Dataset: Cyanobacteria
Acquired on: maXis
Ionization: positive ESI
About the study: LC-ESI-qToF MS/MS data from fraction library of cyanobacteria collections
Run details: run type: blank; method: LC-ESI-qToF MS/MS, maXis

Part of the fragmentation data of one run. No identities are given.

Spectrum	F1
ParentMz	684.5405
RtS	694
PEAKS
• Peak: 193.2457 / 16
• Peak: 214.1787 / 16
• Peak: 218.1880 / 14
• Peak: 218.9708 / 14
• Peak: 227.0037 / 33
• Peak: 236.2062 / 78
• Peak: 266.0282 / 18
• Peak: 391.1046 / 14
• Peak: 428.4401 / 18
• Peak: 429.4511 / 19
• Peak: 431.0190 / 18
• Peak: 446.4597 / 28
• Peak: 447.4632 / 18
• Peak: 456.4743 / 26
• Peak: 474.4905 / 100
• Peak: 475.5000 / 47
• Peak: 476.4948 / 26
• Peak: 488.9365 / 16
• Peak: 553.6082 / 15
• Peak: 615.6476 / 29
• Peak: 616.6464 / 18
• Peak: 619.5923 / 15

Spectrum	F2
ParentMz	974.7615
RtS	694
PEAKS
• Peak: 158.9997 / 12
• Peak: 227.0057 / 100
• Peak: 228.0162 / 10
• Peak: 345.2990 / 10
• Peak: 363.0140 / 47
• Peak: 429.0388 / 9
• Peak: 431.0204 / 18
• Peak: 494.6854 / 31
• Peak: 496.6955 / 9
• Peak: 526.3494 / 10
• Peak: 567.0228 / 16
• Peak: 578.5110 / 9
• Peak: 589.4294 / 13
• Peak: 611.9121 / 10
• Peak: 635.0364 / 12
• Peak: 703.0261 / 16
• Peak: 704.0278 / 14
• Peak: 839.0312 / 15
• Peak: 865.9572 / 10
• Peak: 907.0800 / 9
• Peak: 928.0464 / 10
• Peak: 946.0690 / 10

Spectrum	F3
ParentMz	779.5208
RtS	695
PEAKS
• Peak: 185.0967 / 49
• Peak: 203.1026 / 50
• Peak: 227.0097 / 71
• Peak: 329.3294 / 45
• Peak: 391.3377 / 47
• Peak: 396.3820 / 61
• Peak: 399.0574 / 48
• Peak: 417.4067 / 47
• Peak: 430.4549 / 46
• Peak: 453.4544 / 45
• Peak: 497.4309 / 97
• Peak: 523.4543 / 77
• Peak: 524.4525 / 61
• Peak: 533.1995 / 50
• Peak: 609.3802 / 45
• Peak: 695.6879 / 100
• Peak: 697.7046 / 73
• Peak: 699.1643 / 79
• Peak: 708.7466 / 63
• Peak: 710.5706 / 51
• Peak: 729.1653 / 51
• Peak: 768.0401 / 47

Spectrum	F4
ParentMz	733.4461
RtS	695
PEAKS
• Peak: 98.9696 / 18
• Peak: 151.1459 / 20
• Peak: 159.0067 / 39
• Peak: 207.1529 / 46
• Peak: 217.1469 / 19
• Peak: 227.0084 / 75
• Peak: 235.1527 / 28
• Peak: 279.1541 / 100
• Peak: 397.3177 / 19
• Peak: 431.0203 / 46
• Peak: 432.0338 / 18
• Peak: 561.4680 / 24
• Peak: 562.4852 / 18
• Peak: 617.5546 / 26
• Peak: 621.5059 / 41
• Peak: 673.6324 / 34
• Peak: 674.6355 / 28
• Peak: 698.6619 / 20
• Peak: 699.1982 / 21
• Peak: 699.6573 / 23
• Peak: 701.1736 / 18
• Peak: 731.6895 / 20

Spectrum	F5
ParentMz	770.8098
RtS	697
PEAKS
• Peak: 157.0237 / 10
• Peak: 159.0023 / 32
• Peak: 198.0264 / 9
• Peak: 216.9704 / 9
• Peak: 227.0067 / 100
• Peak: 295.0039 / 18
• Peak: 299.0432 / 17
• Peak: 363.0124 / 42
• Peak: 431.0200 / 36
• Peak: 432.0268 / 10
• Peak: 499.0278 / 37
• Peak: 500.6977 / 10
• Peak: 567.0248 / 40
• Peak: 569.0112 / 15
• Peak: 613.0226 / 10
• Peak: 619.6440 / 18
• Peak: 635.0373 / 29
• Peak: 635.6764 / 13
• Peak: 637.0313 / 15
• Peak: 684.6760 / 9
• Peak: 701.5622 / 17
• Peak: 723.5767 / 10

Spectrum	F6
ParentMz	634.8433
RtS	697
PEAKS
• Peak: 90.9975 / 10
• Peak: 92.0002 / 10
• Peak: 135.0799 / 10
• Peak: 159.0043 / 43
• Peak: 181.1537 / 9
• Peak: 227.0078 / 100
• Peak: 266.0226 / 9
• Peak: 283.3325 / 10
• Peak: 295.0007 / 10
• Peak: 301.2433 / 10
• Peak: 337.0138 / 9
• Peak: 360.0907 / 9
• Peak: 363.0160 / 77
• Peak: 431.0222 / 41
• Peak: 432.0380 / 10
• Peak: 437.2921 / 9
• Peak: 499.0183 / 34
• Peak: 511.7094 / 13
• Peak: 569.4606 / 16
• Peak: 598.5611 / 11
• Peak: 631.6035 / 9
• Peak: 633.3112 / 9

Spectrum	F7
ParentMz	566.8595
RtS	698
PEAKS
• Peak: 91.0202 / 16
• Peak: 159.0402 / 39
• Peak: 227.0620 / 100
• Peak: 228.0667 / 14
• Peak: 228.1017 / 8
• Peak: 235.2552 / 7
• Peak: 255.0048 / 7
• Peak: 259.1540 / 7
• Peak: 295.0804 / 24
• Peak: 363.1026 / 98
• Peak: 364.1118 / 7
• Peak: 367.1429 / 8
• Peak: 431.1222 / 30
• Peak: 432.1241 / 8
• Peak: 432.1588 / 8
• Peak: 464.7395 / 12
• Peak: 471.7563 / 8
• Peak: 499.1367 / 11
• Peak: 499.4644 / 9
• Peak: 522.8181 / 7
• Peak: 563.6520 / 8
• Peak: 564.6923 / 8

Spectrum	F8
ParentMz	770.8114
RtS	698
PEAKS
• Peak: 159.0408 / 52
• Peak: 184.8949 / 12
• Peak: 227.0615 / 100
• Peak: 228.0626 / 9
• Peak: 229.0738 / 9
• Peak: 357.3304 / 9
• Peak: 363.1013 / 36
• Peak: 402.1341 / 9
• Peak: 421.5113 / 14
• Peak: 431.1217 / 39
• Peak: 464.1002 / 9
• Peak: 488.7210 / 11
• Peak: 499.1393 / 66
• Peak: 500.1853 / 11
• Peak: 567.1633 / 35
• Peak: 569.1714 / 18
• Peak: 584.6289 / 9
• Peak: 635.1778 / 13
• Peak: 699.8254 / 10
• Peak: 703.1890 / 15
• Peak: 730.3685 / 9
• Peak: 767.8624 / 9

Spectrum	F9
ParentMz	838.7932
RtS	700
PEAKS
• Peak: 159.0419 / 11
• Peak: 175.1625 / 7
• Peak: 226.9242 / 9
• Peak: 227.0627 / 100
• Peak: 266.0923 / 7
• Peak: 294.3514 / 8
• Peak: 295.0891 / 9
• Peak: 311.1415 / 8
• Peak: 334.3875 / 7
• Peak: 363.1009 / 15
• Peak: 398.4532 / 7
• Peak: 431.1234 / 23
• Peak: 499.1315 / 7
• Peak: 567.1620 / 23
• Peak: 583.5395 / 7
• Peak: 585.7313 / 15
• Peak: 588.7744 / 7
• Peak: 608.8677 / 7
• Peak: 636.1966 / 7
• Peak: 670.2734 / 8
• Peak: 703.2028 / 32
• Peak: 704.2124 / 7

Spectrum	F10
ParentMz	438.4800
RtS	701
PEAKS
• Peak: 217.0280 / 87
• Peak: 290.0945 / 77
• Peak: 301.3185 / 83
• Peak: 303.2220 / 74
• Peak: 305.1213 / 60
• Peak: 369.3504 / 79
• Peak: 371.3369 / 85
• Peak: 389.3667 / 92
• Peak: 398.4376 / 100
• Peak: 421.4208 / 81

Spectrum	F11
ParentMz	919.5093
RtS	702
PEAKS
• Peak: 227.0628 / 100
• Peak: 363.0995 / 27
• Peak: 431.1159 / 46
• Peak: 465.4629 / 27
• Peak: 476.4839 / 27
• Peak: 503.4900 / 35
• Peak: 531.4929 / 38
• Peak: 539.5260 / 30
• Peak: 547.4955 / 37
• Peak: 551.5287 / 37
• Peak: 552.5359 / 27
• Peak: 559.5073 / 34
• Peak: 591.5450 / 68
• Peak: 592.5499 / 48
• Peak: 639.5872 / 41
• Peak: 659.6031 / 41
• Peak: 677.6223 / 28
• Peak: 816.9509 / 33
• Peak: 832.9544 / 60
• Peak: 833.9613 / 40
• Peak: 859.9189 / 35
• Peak: 901.9956 / 46

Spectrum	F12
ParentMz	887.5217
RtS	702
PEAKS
• Peak: 227.0624 / 30
• Peak: 431.1089 / 8
• Peak: 503.4901 / 9
• Peak: 531.4969 / 26
• Peak: 532.5037 / 20
• Peak: 533.5126 / 10
• Peak: 536.5062 / 9
• Peak: 536.5687 / 8
• Peak: 549.5118 / 39
• Peak: 550.5209 / 12
• Peak: 551.5192 / 8
• Peak: 559.4988 / 14
• Peak: 560.5111 / 11
• Peak: 591.5455 / 48
• Peak: 592.5550 / 25
• Peak: 593.5573 / 11
• Peak: 607.5499 / 9
• Peak: 608.5517 / 21
• Peak: 609.5635 / 100
• Peak: 610.5689 / 47
• Peak: 869.9865 / 15
• Peak: 885.9743 / 13

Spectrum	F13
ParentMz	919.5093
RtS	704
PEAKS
• Peak: 159.0398 / 16
• Peak: 227.0607 / 35
• Peak: 465.4464 / 14
• Peak: 476.4891 / 17
• Peak: 503.4850 / 30
• Peak: 519.4851 / 13
• Peak: 552.5244 / 14
• Peak: 559.5019 / 18
• Peak: 565.5195 / 13
• Peak: 581.5700 / 13
• Peak: 591.5446 / 100
• Peak: 592.5494 / 59
• Peak: 621.5844 / 14
• Peak: 659.6032 / 16
• Peak: 677.6254 / 44
• Peak: 678.6332 / 16
• Peak: 832.9504 / 32
• Peak: 833.9523 / 15
• Peak: 870.9584 / 14
• Peak: 875.9866 / 16
• Peak: 901.9943 / 25
• Peak: 902.9781 / 16

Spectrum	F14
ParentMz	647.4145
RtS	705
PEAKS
• Peak: 109.1503 / 23
• Peak: 132.9665 / 23
• Peak: 154.2029 / 27
• Peak: 159.0473 / 28
• Peak: 227.0626 / 73
• Peak: 243.0400 / 24
• Peak: 391.4673 / 25
• Peak: 405.3890 / 37
• Peak: 424.4121 / 59
• Peak: 447.1070 / 37
• Peak: 459.1130 / 23
• Peak: 466.1090 / 27
• Peak: 535.5822 / 100
• Peak: 536.5799 / 59
• Peak: 537.5932 / 44
• Peak: 569.6555 / 26
• Peak: 579.7629 / 24
• Peak: 583.0662 / 26
• Peak: 583.1710 / 24
• Peak: 642.4152 / 24
• Peak: 643.8135 / 26
• Peak: 644.7919 / 28

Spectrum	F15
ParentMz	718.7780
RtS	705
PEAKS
• Peak: 133.0515 / 22
• Peak: 159.0450 / 48
• Peak: 227.0631 / 100
• Peak: 256.2905 / 22
• Peak: 331.4060 / 19
• Peak: 353.0607 / 23
• Peak: 387.0411 / 19
• Peak: 389.0253 / 23
• Peak: 431.1190 / 30
• Peak: 448.1196 / 49
• Peak: 494.8081 / 19
• Peak: 499.1882 / 21
• Peak: 515.1247 / 22
• Peak: 533.5991 / 19
• Peak: 567.1624 / 25
• Peak: 578.5365 / 18
• Peak: 599.6592 / 27
• Peak: 647.7609 / 24
• Peak: 647.8788 / 29
• Peak: 651.3716 / 21
• Peak: 655.2131 / 19
• Peak: 717.1437 / 58

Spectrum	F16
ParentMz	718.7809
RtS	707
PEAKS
• Peak: 221.2187 / 26
• Peak: 227.0597 / 100
• Peak: 243.0778 / 27
• Peak: 243.2951 / 40
• Peak: 312.0878 / 32
• Peak: 377.2667 / 29
• Peak: 380.1008 / 29
• Peak: 447.1037 / 41
• Peak: 448.1247 / 69
• Peak: 449.1112 / 27
• Peak: 451.7264 / 33
• Peak: 499.1322 / 28
• Peak: 513.1261 / 29
• Peak: 542.2336 / 29
• Peak: 584.2014 / 31
• Peak: 647.7634 / 57
• Peak: 647.8740 / 40
• Peak: 648.7653 / 64
• Peak: 649.8253 / 28
• Peak: 706.0276 / 28
• Peak: 715.9427 / 27
• Peak: 717.1618 / 71

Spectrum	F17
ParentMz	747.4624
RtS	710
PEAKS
• Peak: 162.1763 / 28
• Peak: 184.9839 / 34
• Peak: 205.1823 / 45
• Peak: 206.1871 / 28
• Peak: 210.9882 / 30
• Peak: 233.2023 / 36
• Peak: 244.0587 / 31
• Peak: 251.2135 / 100
• Peak: 269.2307 / 50
• Peak: 494.8020 / 39
• Peak: 575.6308 / 32
• Peak: 635.6874 / 46
• Peak: 637.9015 / 28
• Peak: 687.8007 / 32
• Peak: 688.8176 / 36
• Peak: 693.7286 / 28
• Peak: 709.7260 / 73
• Peak: 710.7314 / 61
• Peak: 710.7831 / 38
• Peak: 744.1660 / 30
• Peak: 744.8800 / 41
• Peak: 745.1861 / 65

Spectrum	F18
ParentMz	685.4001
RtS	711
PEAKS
• Peak: 152.1040 / 20
• Peak: 227.0634 / 75
• Peak: 236.2649 / 75
• Peak: 237.2643 / 32
• Peak: 322.0223 / 19
• Peak: 330.9025 / 24
• Peak: 343.3805 / 19
• Peak: 404.0803 / 19
• Peak: 413.3079 / 29
• Peak: 414.7904 / 27
• Peak: 431.1167 / 27
• Peak: 441.4319 / 19
• Peak: 465.4474 / 21
• Peak: 566.9648 / 30
• Peak: 612.1689 / 21
• Peak: 615.6215 / 19
• Peak: 629.0793 / 21
• Peak: 644.3339 / 20
• Peak: 650.2646 / 19
• Peak: 664.7645 / 20
• Peak: 673.0240 / 22
• Peak: 683.7628 / 100

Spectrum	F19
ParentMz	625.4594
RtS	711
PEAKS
• Peak: 121.1491 / 41
• Peak: 159.0404 / 43
• Peak: 219.0298 / 41
• Peak: 227.0663 / 67
• Peak: 228.0725 / 49
• Peak: 288.2870 / 37
• Peak: 337.0980 / 46
• Peak: 353.2665 / 62
• Peak: 363.1110 / 37
• Peak: 373.3793 / 40
• Peak: 374.3935 / 46
• Peak: 421.0923 / 40
• Peak: 423.2006 / 65
• Peak: 470.1620 / 45
• Peak: 483.5900 / 100
• Peak: 522.8408 / 45
• Peak: 598.7709 / 43
• Peak: 599.7729 / 39
• Peak: 622.7458 / 65
• Peak: 622.9411 / 58
• Peak: 622.9965 / 65
• Peak: 623.6689 / 82

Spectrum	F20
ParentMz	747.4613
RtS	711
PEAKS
• Peak: 159.0446 / 22
• Peak: 164.1523 / 21
• Peak: 205.1839 / 31
• Peak: 223.2072 / 60
• Peak: 227.0593 / 43
• Peak: 233.1923 / 34
• Peak: 242.0883 / 23
• Peak: 251.2133 / 100
• Peak: 351.0140 / 24
• Peak: 351.2788 / 33
• Peak: 463.4592 / 33
• Peak: 473.1396 / 43
• Peak: 575.6343 / 57
• Peak: 577.6415 / 30
• Peak: 636.6631 / 32
• Peak: 688.8281 / 28
• Peak: 709.7211 / 62
• Peak: 710.7361 / 24
• Peak: 711.7177 / 32
• Peak: 743.8939 / 22
• Peak: 744.8882 / 24
• Peak: 745.1847 / 30

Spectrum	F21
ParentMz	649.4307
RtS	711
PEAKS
• Peak: 121.1250 / 9
• Peak: 139.1496 / 12
• Peak: 149.1288 / 9
• Peak: 170.1409 / 12
• Peak: 195.1637 / 14
• Peak: 213.1778 / 30
• Peak: 214.1886 / 9
• Peak: 227.0579 / 24
• Peak: 243.0433 / 15
• Peak: 307.0647 / 9
• Peak: 309.0387 / 9
• Peak: 343.4248 / 9
• Peak: 363.0995 / 23
• Peak: 423.4078 / 15
• Peak: 431.1245 / 9
• Peak: 478.5503 / 11
• Peak: 535.5847 / 14
• Peak: 553.5130 / 11
• Peak: 553.7659 / 10
• Peak: 589.7391 / 18
• Peak: 603.8099 / 11
• Peak: 647.7632 / 100

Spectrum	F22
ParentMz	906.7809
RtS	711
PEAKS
• Peak: 159.0398 / 24
• Peak: 227.0600 / 100
• Peak: 245.2210 / 17
• Peak: 287.1019 / 14
• Peak: 363.1043 / 17
• Peak: 431.1262 / 23
• Peak: 499.1463 / 24
• Peak: 537.4973 / 20
• Peak: 538.5111 / 14
• Peak: 567.1646 / 24
• Peak: 609.5339 / 13
• Peak: 631.5581 / 19
• Peak: 632.5651 / 13
• Peak: 635.1863 / 25
• Peak: 703.2175 / 12
• Peak: 771.2304 / 13
• Peak: 840.9075 / 14
• Peak: 885.9766 / 18
• Peak: 886.9823 / 21
• Peak: 903.0268 / 15
• Peak: 904.0020 / 36
• Peak: 904.9988 / 40

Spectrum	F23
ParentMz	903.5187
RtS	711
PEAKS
• Peak: 159.0428 / 15
• Peak: 227.0602 / 100
• Peak: 363.0977 / 35
• Peak: 499.1403 / 26
• Peak: 537.4916 / 10
• Peak: 538.5121 / 10
• Peak: 539.5256 / 14
• Peak: 561.5254 / 15
• Peak: 562.5211 / 11
• Peak: 565.5118 / 13
• Peak: 567.1533 / 23
• Peak: 573.5255 / 11
• Peak: 607.5540 / 14
• Peak: 622.5808 / 13
• Peak: 623.5836 / 20
• Peak: 624.5894 / 13
• Peak: 625.5620 / 19
• Peak: 635.1840 / 30
• Peak: 703.2057 / 12
• Peak: 885.9805 / 23
• Peak: 886.9772 / 12
• Peak: 902.0142 / 25

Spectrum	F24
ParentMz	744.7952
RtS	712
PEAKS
• Peak: 159.0468 / 30
• Peak: 199.0836 / 28
• Peak: 224.2039 / 25
• Peak: 227.0595 / 62
• Peak: 233.1906 / 36
• Peak: 251.2131 / 100
• Peak: 265.0583 / 29
• Peak: 269.2270 / 48
• Peak: 312.3088 / 29
• Peak: 324.3269 / 37
• Peak: 340.0319 / 25
• Peak: 351.2341 / 25
• Peak: 463.4559 / 74
• Peak: 572.6860 / 31
• Peak: 575.6296 / 68
• Peak: 630.6912 / 34
• Peak: 635.6930 / 27
• Peak: 636.6852 / 39
• Peak: 687.8043 / 66
• Peak: 688.9091 / 26
• Peak: 709.7395 / 25
• Peak: 742.8766 / 96

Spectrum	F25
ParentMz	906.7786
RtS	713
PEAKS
• Peak: 227.0052 / 100
• Peak: 245.1616 / 20
• Peak: 295.0163 / 18
• Peak: 363.0098 / 41
• Peak: 431.0165 / 28
• Peak: 499.0210 / 23
• Peak: 520.3649 / 18
• Peak: 537.3564 / 26
• Peak: 555.3832 / 15
• Peak: 567.0327 / 16
• Peak: 624.4345 / 15
• Peak: 626.4243 / 20
• Peak: 627.4285 / 16
• Peak: 635.0300 / 32
• Peak: 685.5973 / 19
• Peak: 703.0292 / 21
• Peak: 839.0309 / 16
• Peak: 839.7004 / 18
• Peak: 885.7807 / 16
• Peak: 887.7719 / 15
• Peak: 903.7729 / 64
• Peak: 904.7784 / 53

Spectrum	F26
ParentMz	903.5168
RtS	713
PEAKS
• Peak: 159.0029 / 18
• Peak: 227.0083 / 100
• Peak: 228.0126 / 18
• Peak: 235.1852 / 16
• Peak: 241.2360 / 24
• Peak: 244.2273 / 15
• Peak: 363.0158 / 39
• Peak: 365.0181 / 17
• Peak: 431.0122 / 13
• Peak: 521.3724 / 16
• Peak: 537.3958 / 15
• Peak: 563.3853 / 14
• Peak: 567.0283 / 13
• Peak: 607.3948 / 20
• Peak: 622.4276 / 17
• Peak: 623.4307 / 55
• Peak: 624.4381 / 14
• Peak: 635.0279 / 35
• Peak: 703.0288 / 23
• Peak: 771.0448 / 21
• Peak: 885.7703 / 18
• Peak: 901.7944 / 38

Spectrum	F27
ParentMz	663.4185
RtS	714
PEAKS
• Peak: 158.9615 / 14
• Peak: 226.9520 / 57
• Peak: 294.9399 / 9
• Peak: 307.1063 / 13
• Peak: 320.8671 / 11
• Peak: 325.0539 / 8
• Peak: 327.0736 / 13
• Peak: 362.9235 / 26
• Peak: 363.1743 / 9
• Peak: 430.9165 / 24
• Peak: 439.1970 / 38
• Peak: 440.2030 / 30
• Peak: 462.8789 / 9
• Peak: 495.2634 / 100
• Peak: 496.2622 / 55
• Peak: 498.9000 / 10
• Peak: 551.3237 / 32
• Peak: 552.3315 / 14
• Peak: 607.3887 / 75
• Peak: 608.3887 / 33
• Peak: 609.3886 / 20
• Peak: 661.4564 / 14

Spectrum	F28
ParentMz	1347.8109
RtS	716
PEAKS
• Peak: 226.9506 / 4
• Peak: 242.9249 / 3
• Peak: 294.9394 / 5
• Peak: 296.2807 / 4
• Peak: 566.8974 / 3
• Peak: 607.3845 / 6
• Peak: 621.5328 / 3
• Peak: 634.9042 / 7
• Peak: 685.4328 / 100
• Peak: 686.4349 / 41
• Peak: 687.4381 / 11
• Peak: 687.5138 / 4
• Peak: 688.2916 / 3
• Peak: 700.8163 / 3
• Peak: 726.4676 / 3
• Peak: 838.9954 / 4
• Peak: 910.2867 / 4
• Peak: 940.6118 / 3
• Peak: 1009.9750 / 3
• Peak: 1015.8402 / 3
• Peak: 1178.7924 / 4
• Peak: 1261.7141 / 3

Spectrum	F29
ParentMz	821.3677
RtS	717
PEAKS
• Peak: 110.0952 / 6
• Peak: 157.0838 / 9
• Peak: 158.1041 / 7
• Peak: 161.1040 / 17
• Peak: 162.1120 / 10
• Peak: 226.9541 / 12
• Peak: 228.9653 / 6
• Peak: 362.9281 / 10
• Peak: 404.9203 / 7
• Peak: 430.9120 / 11
• Peak: 477.3310 / 8
• Peak: 485.2861 / 6
• Peak: 498.8983 / 7
• Peak: 536.5726 / 6
• Peak: 566.8833 / 7
• Peak: 685.3236 / 6
• Peak: 685.4346 / 100
• Peak: 686.4358 / 36
• Peak: 687.4396 / 16
• Peak: 777.0388 / 6
• Peak: 786.9841 / 6
• Peak: 819.5173 / 6

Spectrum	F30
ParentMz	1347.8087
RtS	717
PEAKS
• Peak: 226.9499 / 9
• Peak: 362.9245 / 9
• Peak: 402.2177 / 5
• Peak: 430.9133 / 11
• Peak: 478.3707 / 5
• Peak: 518.9918 / 5
• Peak: 540.8853 / 5
• Peak: 634.8788 / 6
• Peak: 649.0101 / 5
• Peak: 652.1421 / 5
• Peak: 680.8719 / 5
• Peak: 685.4333 / 100
• Peak: 686.4357 / 35
• Peak: 687.4404 / 20
• Peak: 691.9518 / 7
• Peak: 702.4142 / 5
• Peak: 703.8813 / 5
• Peak: 912.7810 / 5
• Peak: 914.7302 / 5
• Peak: 926.5657 / 5
• Peak: 1014.2052 / 5
• Peak: 1192.7625 / 7
